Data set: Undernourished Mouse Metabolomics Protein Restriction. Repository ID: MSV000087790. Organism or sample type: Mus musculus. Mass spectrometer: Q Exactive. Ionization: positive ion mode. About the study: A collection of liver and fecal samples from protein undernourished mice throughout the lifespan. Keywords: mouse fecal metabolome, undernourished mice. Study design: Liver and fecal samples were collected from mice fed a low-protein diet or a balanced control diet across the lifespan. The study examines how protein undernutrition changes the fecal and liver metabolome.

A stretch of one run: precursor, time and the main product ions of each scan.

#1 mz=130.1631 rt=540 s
57.072[10]
74.099[13]
86.099[2]
87.007[6]
88.115[42]
130.163[100]

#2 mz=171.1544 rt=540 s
55.056[22]
72.047[100]
83.088[27]
89.074[73]
100.115[25]
171.154[76]

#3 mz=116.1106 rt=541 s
70.067[11]
72.083[5]
74.099[100]
81.072[8]
98.099[69]
116.111[30]

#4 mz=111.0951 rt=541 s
69.047[2]
70.067[18]
83.063[2]
88.007[3]
93.047[2]
94.068[1]
97.013[1]
111.095[100]

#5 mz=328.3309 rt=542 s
57.072[12]
62.062[100]
67.056[4]
71.088[7]
84.046[5]
85.103[9]
176.905[5]
182.002[5]
299.361[6]
311.305[8]
328.332[31]

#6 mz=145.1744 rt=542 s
62.931[37]
100.115[29]
103.959[5]
121.970[100]

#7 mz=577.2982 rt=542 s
92.910[6]
105.004[7]
109.013[6]
125.148[6]
157.130[6]
431.236[17]
445.251[14]
503.261[10]
534.214[7]
572.461[8]
577.297[100]

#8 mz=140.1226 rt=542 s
55.031[9]
57.937[6]
58.067[100]
69.072[16]
70.067[18]
72.083[7]
83.063[40]
97.079[4]
98.086[5]
116.975[14]
123.095[4]
140.122[5]

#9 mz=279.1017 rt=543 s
57.072[3]
149.028[21]
173.056[5]
201.053[32]
219.063[44]
279.102[100]

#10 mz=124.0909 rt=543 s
83.063[8]
93.955[6]
96.084[7]
112.865[7]
124.090[100]

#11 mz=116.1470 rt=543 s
70.067[7]
72.083[4]
74.099[48]
81.072[4]
98.099[34]
116.147[100]

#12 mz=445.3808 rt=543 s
55.056[19]
57.072[10]
67.056[8]
69.072[22]
71.088[6]
81.072[11]
83.088[14]
93.073[5]
95.089[8]
107.089[9]
109.104[9]
122.903[5]
137.100[13]
149.101[6]
165.096[100]
177.096[7]
191.113[7]
203.112[5]
205.129[11]
422.693[6]
427.368[21]

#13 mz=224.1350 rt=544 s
56.944[23]
58.067[6]
72.939[20]
73.067[6]
79.057[6]
90.950[6]
91.057[7]
93.073[23]
97.972[27]
113.967[100]
114.952[7]
121.068[8]
131.978[16]
137.968[5]
141.963[49]
155.979[18]
159.974[56]
165.059[12]
177.961[13]
200.978[17]
224.135[25]

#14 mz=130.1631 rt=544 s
57.072[10]
74.099[10]
86.099[1]
87.006[7]
88.115[37]
130.163[100]

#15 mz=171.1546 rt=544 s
55.056[21]
66.907[4]
72.047[96]
83.088[35]
89.074[99]
100.115[26]
168.885[5]
171.154[100]

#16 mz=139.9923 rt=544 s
55.031[8]
58.067[100]
69.072[11]
70.067[24]
72.083[8]
74.099[4]
83.063[31]
97.079[5]
98.087[6]
116.976[11]
123.095[6]

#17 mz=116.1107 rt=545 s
70.067[10]
72.083[6]
74.099[100]
81.072[9]
98.099[71]
116.111[26]

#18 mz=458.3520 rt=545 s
55.056[6]
58.909[4]
81.072[10]
95.089[7]
109.105[8]
109.981[4]
110.920[5]
121.069[11]
136.092[9]
137.100[8]
164.088[19]
165.096[100]
203.113[12]
412.346[15]
440.339[19]
458.353[29]

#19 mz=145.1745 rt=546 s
62.931[37]
100.115[28]
103.959[5]
121.970[100]

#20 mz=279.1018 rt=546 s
54.017[2]
57.072[2]
67.056[5]
91.129[3]
95.088[4]
149.028[23]
173.056[4]
201.052[34]
204.050[3]
219.063[41]
279.101[100]

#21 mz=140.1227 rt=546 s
55.031[9]
57.937[5]
58.067[100]
69.072[10]
70.067[18]
72.083[8]
74.099[14]
83.063[35]
96.084[4]
116.975[17]
123.095[8]
140.121[5]

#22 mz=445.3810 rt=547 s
55.056[14]
57.072[14]
69.072[26]
71.088[8]
81.072[7]
83.088[14]
93.073[8]
95.088[7]
97.104[10]
107.089[5]
109.104[8]
111.120[5]
121.105[7]
137.100[5]
149.101[16]
163.117[7]
165.096[100]
173.101[6]
175.117[6]
177.097[9]
191.113[12]
203.113[7]
203.149[5]
205.128[20]
219.145[5]
231.144[8]
427.370[47]
445.381[8]

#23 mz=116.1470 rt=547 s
70.067[7]
71.088[2]
72.083[3]
74.099[50]
81.072[5]
98.099[37]
116.147[100]

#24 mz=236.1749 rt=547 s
55.987[6]
56.051[30]
83.044[6]
86.099[43]
87.102[17]
104.074[100]
105.076[11]
133.108[15]
135.112[6]
148.976[8]
171.125[10]
236.172[49]

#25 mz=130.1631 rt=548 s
57.072[9]
74.099[12]
78.001[2]
87.007[5]
88.115[39]
130.163[100]

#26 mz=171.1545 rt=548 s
55.056[19]
72.047[86]
83.088[23]
89.074[77]
100.115[33]
171.154[100]

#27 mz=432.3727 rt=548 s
95.088[5]
122.076[5]
123.084[7]
150.072[17]
151.080[100]
152.088[6]
191.112[16]
414.361[88]

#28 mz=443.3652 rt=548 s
57.072[7]
67.056[11]
67.886[5]
69.072[14]
71.043[5]
71.088[13]
73.934[4]
80.994[5]
81.072[37]
85.104[6]
93.073[11]
95.088[35]
109.104[17]
137.100[14]
137.136[11]
149.100[9]
165.096[100]
205.129[19]
324.386[5]
443.365[13]

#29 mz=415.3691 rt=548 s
95.088[7]
123.084[9]
151.080[100]
177.096[12]
191.112[38]
205.128[7]
415.366[5]

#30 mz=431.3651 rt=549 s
55.056[7]
57.072[7]
69.072[20]
81.072[9]
83.088[12]
95.088[12]
97.104[6]
105.073[5]
109.104[5]
111.120[4]
123.084[10]
135.084[8]
149.101[4]
151.080[100]
165.096[8]
167.075[12]
177.096[18]
189.096[7]
191.112[28]
203.112[5]
205.129[11]
413.353[11]
414.365[6]

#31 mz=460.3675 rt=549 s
109.104[6]
121.068[10]
136.092[13]
137.100[14]
164.088[30]
165.096[100]
166.099[4]
205.128[8]
414.361[8]
442.356[12]
460.368[53]

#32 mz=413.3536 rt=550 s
55.056[6]
57.072[7]
67.056[5]
69.072[14]
81.072[9]
83.088[7]
95.088[15]
97.104[4]
109.105[6]
123.084[6]
149.101[4]
151.080[100]
163.116[4]
165.096[24]
177.096[12]
179.112[6]
189.097[5]
190.104[4]
191.113[25]
203.112[5]
205.128[23]
413.353[56]

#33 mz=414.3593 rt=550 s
69.072[8]
95.088[8]
122.076[7]
123.084[12]
150.072[17]
151.080[100]
152.084[9]
177.095[6]
191.112[20]
205.128[4]
414.361[74]

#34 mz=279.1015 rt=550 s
87.870[2]
143.015[3]
149.028[17]
173.056[3]
201.053[29]
201.942[2]
204.049[4]
219.063[39]
279.101[100]

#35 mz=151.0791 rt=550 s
52.067[5]
56.022[5]
67.056[18]
80.991[6]
87.056[6]
89.062[9]
95.088[27]
123.084[35]
151.080[100]

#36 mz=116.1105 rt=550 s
70.067[9]
71.088[5]
72.083[5]
74.099[100]
81.072[10]
98.099[70]
116.111[38]

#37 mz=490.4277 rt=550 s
55.930[5]
59.062[100]
95.088[5]
150.072[8]
151.079[33]
182.161[5]
191.112[5]
257.724[5]
414.362[32]

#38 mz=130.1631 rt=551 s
57.072[9]
74.099[11]
87.007[5]
88.115[38]
130.163[100]

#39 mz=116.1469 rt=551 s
70.067[6]
71.088[3]
72.083[3]
74.099[43]
81.072[5]
98.099[38]
116.147[100]

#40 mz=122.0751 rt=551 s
56.051[58]
57.035[19]
61.091[12]
82.055[22]
104.074[74]
105.073[36]
107.076[18]
117.101[14]
122.075[100]

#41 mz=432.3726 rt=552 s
95.088[4]
105.073[4]
107.052[5]
122.076[9]
123.084[7]
150.072[23]
151.080[89]
152.088[6]
191.112[18]
414.361[100]
432.373[9]

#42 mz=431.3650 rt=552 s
55.056[13]
57.072[8]
69.072[23]
81.072[7]
83.088[12]
95.088[11]
97.104[7]
105.073[7]
109.105[5]
119.088[4]
135.084[4]
151.080[100]
165.095[4]
167.075[9]
177.096[19]
189.096[6]
191.112[25]
205.129[7]
413.353[6]
414.361[7]

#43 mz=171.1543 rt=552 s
55.056[16]
72.047[99]
83.088[24]
89.073[72]
100.115[32]
171.154[100]

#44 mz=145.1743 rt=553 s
62.931[36]
100.115[29]
103.958[5]
121.970[100]

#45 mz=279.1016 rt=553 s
56.041[2]
149.028[15]
163.832[3]
173.056[4]
201.052[28]
201.122[3]
203.771[2]
204.049[3]
219.063[35]
279.101[100]

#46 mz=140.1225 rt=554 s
55.031[12]
58.067[100]
69.072[13]
70.067[23]
72.083[10]
81.047[5]
83.063[34]
98.074[13]
99.058[5]
116.975[11]
122.075[5]
123.095[12]
140.122[6]

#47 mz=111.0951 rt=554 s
69.047[1]
70.067[19]
83.063[1]
88.007[1]
93.048[1]
94.068[1]
96.071[1]
111.095[100]

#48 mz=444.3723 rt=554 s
73.032[7]
81.072[7]
95.088[7]
109.104[9]
136.092[12]
137.100[14]
164.088[28]
165.096[100]
203.113[10]
205.129[10]
244.860[7]
426.360[66]

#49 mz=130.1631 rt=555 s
57.072[10]
74.099[12]
86.099[2]
87.006[4]
88.115[35]
130.163[100]

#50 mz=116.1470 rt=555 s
70.067[6]
71.088[3]
72.083[3]
74.099[45]
81.072[5]
98.099[43]
116.147[100]

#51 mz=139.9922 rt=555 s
55.031[12]
58.031[6]
58.067[100]
69.072[19]
70.067[18]
71.063[6]
72.083[12]
81.047[5]
83.063[41]
97.079[7]
98.074[30]
98.087[5]
99.058[6]
116.975[15]
122.075[11]
123.095[7]
